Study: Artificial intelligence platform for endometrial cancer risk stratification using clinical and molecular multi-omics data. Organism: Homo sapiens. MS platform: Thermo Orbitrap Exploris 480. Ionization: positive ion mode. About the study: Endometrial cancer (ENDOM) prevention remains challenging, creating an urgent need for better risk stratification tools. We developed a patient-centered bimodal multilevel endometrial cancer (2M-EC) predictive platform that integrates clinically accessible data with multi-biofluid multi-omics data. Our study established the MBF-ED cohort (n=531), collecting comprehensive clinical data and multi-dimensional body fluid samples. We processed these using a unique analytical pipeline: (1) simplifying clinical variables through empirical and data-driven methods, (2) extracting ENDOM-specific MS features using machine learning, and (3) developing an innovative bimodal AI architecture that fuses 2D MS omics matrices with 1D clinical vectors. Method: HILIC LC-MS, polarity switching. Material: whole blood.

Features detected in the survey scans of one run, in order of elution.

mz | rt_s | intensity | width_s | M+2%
85.076 | 289 | 3.3e6 | 4 | -
87.100 | 289 | 1.7e6 | 5 | -
242.100 | 289 | 1.2e6 | 5 | -
202.119 | 289 | 9.3e5 | 6 | -
159.113 | 289 | 8.9e5 | 5 | -
296.149 | 289 | 8.6e5 | 6 | -
112.087 | 289 | 6.3e5 | 5 | -
70.065 | 289 | 5.7e5 | 5 | -
578.338 | 289 | 4.5e5 | 4 | -
589.302 | 290 | 1.4e6 | 3 | 11
231.084 | 290 | 1.2e6 | 3 | -
263.139 | 290 | 5.4e5 | 5 | -
228.010 | 291 | 1.4e6 | 8 | -
411.049 | 291 | 1.3e6 | 7 | -
449.005 | 291 | 1.0e6 | 7 | -
247.177 | 292 | 2.1e6 | 5 | 12
433.031 | 292 | 9.1e5 | 7 | -
427.023 | 292 | 6.7e5 | 7 | -
259.959 | 292 | 6.1e5 | 7 | -
464.979 | 292 | 5.5e5 | 5 | -
182.058 | 292 | 5.4e5 | 11 | -
261.181 | 293 | 4.7e6 | 6 | -
243.985 | 293 | 1.7e6 | 7 | -
283.163 | 293 | 9.9e5 | 8 | -
176.092 | 293 | 5.4e5 | 4 | -
430.316 | 294 | 5.9e5 | 5 | -
209.117 | 294 | 4.6e5 | 5 | -
185.005 | 294 | 4.6e5 | 8 | -
148.097 | 295 | 1.6e6 | 7 | -
86.094 | 295 | 9.0e5 | 7 | -
80.050 | 295 | 6.0e5 | 7 | -
87.100 | 295 | 4.0e6 | 8 | -
258.151 | 295 | 1.8e6 | 9 | -
157.045 | 295 | 7.7e5 | 9 | -
74.097 | 295 | 6.9e5 | 13 | -
118.095 | 296 | 5.5e5 | 7 | -
247.202 | 297 | 1.3e6 | 9 | -
102.091 | 297 | 5.7e5 | 8 | -
273.121 | 297 | 1.5e6 | 8 | -
158.040 | 298 | 8.6e5 | 11 | -
276.181 | 299 | 7.7e5 | 7 | -
178.086 | 300 | 6.1e5 | 7 | -
105.104 | 301 | 9.4e5 | 13 | -
204.044 | 301 | 6.1e5 | 5 | -
591.317 | 301 | 5.7e5 | 5 | -
381.315 | 301 | 5.4e5 | 5 | -
520.339 | 301 | 8.6e5 | 4 | -
304.300 | 301 | 5.7e5 | 4 | -
115.061 | 301 | 5.5e5 | 5 | -
104.053 | 302 | 3.7e6 | 3 | 5
264.269 | 302 | 1.3e6 | 11 | -
380.256 | 302 | 8.6e5 | 10 | -
194.022 | 302 | 5.2e5 | 7 | -
104.112 | 303 | 8.1e5 | 17 | -
102.055 | 303 | 8.1e5 | 7 | -
87.026 | 303 | 5.6e5 | 7 | -
71.060 | 304 | 1.5e6 | 3 | -
85.028 | 304 | 1.1e6 | 4 | -
98.035 | 304 | 8.1e5 | 5 | -
179.005 | 305 | 1.2e6 | 7 | -
378.240 | 305 | 7.7e5 | 10 | -
115.061 | 305 | 7.5e5 | 8 | -
180.049 | 305 | 2.6e6 | 12 | -
158.067 | 305 | 2.4e6 | 12 | -
104.113 | 305 | 9.4e5 | 6 | -
262.253 | 305 | 6.9e5 | 12 | -
159.065 | 305 | 5.3e5 | 7 | -
139.050 | 306 | 1.3e6 | 5 | -
98.035 | 306 | 7.7e5 | 6 | -
200.041 | 306 | 5.0e5 | 7 | -
196.023 | 307 | 1.1e6 | 11 | -
157.080 | 307 | 5.0e5 | 15 | -
122.081 | 307 | 9.8e5 | 3 | -
408.084 | 307 | 5.0e5 | 5 | -
262.038 | 310 | 1.9e6 | 5 | -
216.033 | 310 | 5.5e5 | 5 | -
87.055 | 310 | 5.0e5 | 3 | -
302.196 | 311 | 7.9e5 | 6 | -
306.002 | 311 | 6.1e5 | 5 | -
321.976 | 311 | 4.8e5 | 5 | -
821.887 | 311 | 2.7e6 | 6 | -
859.842 | 311 | 1.9e6 | 3 | 16
601.265 | 311 | 1.7e6 | 5 | 9
160.037 | 311 | 7.9e5 | 3 | -
620.400 | 311 | 7.5e5 | 5 | -
418.143 | 311 | 6.4e5 | 5 | -
185.960 | 311 | 4.6e5 | 3 | -
171.076 | 312 | 2.1e6 | 8 | -
246.095 | 312 | 1.9e6 | 6 | -
843.869 | 312 | 1.6e6 | 5 | -
150.077 | 312 | 1.4e6 | 6 | -
277.090 | 312 | 1.4e6 | 4 | -
169.986 | 312 | 1.1e6 | 3 | -
245.075 | 312 | 9.7e5 | 3 | -
623.247 | 312 | 5.7e5 | 5 | -
299.122 | 312 | 4.9e5 | 3 | -
299.139 | 313 | 2.9e6 | 9 | -
260.150 | 313 | 2.5e6 | 7 | -
87.055 | 313 | 1.4e6 | 3 | -
795.059 | 313 | 9.9e5 | 2 | -
246.145 | 313 | 5.5e5 | 4 | -
105.110 | 313 | 4.0e6 | 7 | -
122.081 | 313 | 2.8e6 | 6 | -
640.369 | 313 | 2.3e6 | 5 | -
110.071 | 313 | 1.4e6 | 12 | -
88.039 | 313 | 7.0e5 | 15 | -
539.021 | 313 | 5.5e5 | 10 | -
188.176 | 313 | 4.9e5 | 21 | -
946.902 | 313 | 4.6e5 | 4 | -
128.018 | 314 | 3.4e6 | 5 | -
524.371 | 314 | 2.2e6 | 9 | -
782.568 | 314 | 1.1e6 | 10 | -
638.353 | 314 | 1.0e6 | 6 | -
424.079 | 314 | 8.7e5 | 3 | -
759.572 | 314 | 8.3e5 | 9 | -
806.568 | 314 | 6.1e5 | 6 | -
127.021 | 314 | 5.7e5 | 7 | -
256.093 | 314 | 5.2e5 | 5 | -
212.103 | 315 | 4.7e6 | 7 | -
876.109 | 315 | 9.4e5 | 6 | -
86.060 | 315 | 5.3e5 | 9 | -
169.097 | 315 | 4.8e5 | 8 | -
197.053 | 315 | 3.6e6 | 5 | -
120.081 | 315 | 2.9e6 | 5 | -
166.086 | 315 | 2.8e6 | 5 | -
205.097 | 315 | 2.3e6 | 8 | -
366.095 | 315 | 2.2e6 | 6 | -
110.071 | 315 | 1.8e6 | 3 | -
618.384 | 315 | 1.6e6 | 5 | -
73.028 | 315 | 1.4e6 | 5 | -
178.107 | 315 | 9.9e5 | 9 | -
159.092 | 315 | 7.3e5 | 7 | -
221.092 | 315 | 7.0e5 | 8 | -
242.161 | 315 | 6.5e5 | 7 | -
170.060 | 315 | 5.4e5 | 5 | -
162.091 | 315 | 4.6e5 | 5 | -
350.121 | 316 | 4.9e6 | 6 | -
310.129 | 316 | 3.9e6 | 5 | -
206.102 | 316 | 3.3e6 | 7 | 26
87.055 | 316 | 2.6e6 | 9 | -
251.037 | 316 | 1.9e6 | 6 | -
241.080 | 316 | 1.8e6 | 5 | -
247.038 | 316 | 1.5e6 | 5 | -
501.065 | 316 | 1.4e6 | 7 | 21
487.245 | 316 | 9.9e5 | 4 | -
124.087 | 316 | 8.7e5 | 6 | -
292.118 | 316 | 8.4e5 | 5 | -
127.050 | 316 | 7.6e5 | 18 | -
213.027 | 316 | 7.4e5 | 5 | -
195.088 | 316 | 7.3e5 | 11 | -
376.051 | 316 | 6.6e5 | 7 | -
682.379 | 316 | 6.1e5 | 5 | -
201.984 | 316 | 5.5e5 | 6 | -
144.081 | 316 | 4.8e5 | 5 | -
394.245 | 316 | 4.8e5 | 3 | -
257.054 | 316 | 4.5e5 | 5 | -
367.150 | 317 | 5.3e6 | 5 | 4
108.011 | 317 | 3.2e6 | 7 | -
170.092 | 317 | 2.1e6 | 5 | -
146.060 | 317 | 2.0e6 | 11 | -
237.087 | 317 | 2.0e6 | 9 | -
127.025 | 317 | 1.9e6 | 7 | -
626.080 | 317 | 1.5e6 | 7 | -
758.569 | 317 | 1.4e6 | 11 | -
751.095 | 317 | 1.2e6 | 6 | -
471.271 | 317 | 1.0e6 | 4 | -
349.139 | 317 | 8.7e5 | 6 | -
583.254 | 317 | 8.1e5 | 5 | -
114.055 | 317 | 6.8e5 | 6 | -
1001.124 | 317 | 6.2e5 | 6 | 51
213.106 | 317 | 5.8e5 | 7 | -
128.026 | 317 | 5.5e5 | 7 | -
307.115 | 317 | 5.5e5 | 5 | -
960.597 | 317 | 4.7e5 | 7 | -
91.054 | 317 | 5.2e6 | 2 | -
228.098 | 317 | 1.3e6 | 5 | -
584.261 | 317 | 1.3e6 | 5 | -
616.369 | 317 | 1.3e6 | 7 | -
389.132 | 317 | 1.1e6 | 8 | -
438.234 | 317 | 1.0e6 | 4 | -
539.270 | 317 | 8.7e5 | 4 | -
1023.105 | 317 | 8.5e5 | 9 | 59
405.106 | 317 | 7.3e5 | 8 | -
120.102 | 317 | 5.6e5 | 19 | -
615.244 | 317 | 5.5e5 | 6 | -
73.084 | 318 | 6.0e6 | 5 | -
160.097 | 318 | 4.6e6 | 7 | -
148.097 | 318 | 4.6e6 | 7 | -
157.097 | 318 | 1.7e6 | 7 | -
230.046 | 318 | 1.1e6 | 5 | -
1055.552 | 318 | 1.1e6 | 4 | -
301.118 | 318 | 9.3e5 | 13 | -
182.091 | 318 | 6.1e5 | 5 | -
95.060 | 319 | 1.2e6 | 7 | -
137.060 | 319 | 1.1e6 | 7 | -
141.066 | 319 | 3.4e6 | 8 | -
121.065 | 319 | 1.6e6 | 8 | -
1077.533 | 319 | 8.1e5 | 5 | -
523.047 | 320 | 2.2e6 | 14 | 19
205.068 | 320 | 1.7e6 | 9 | -
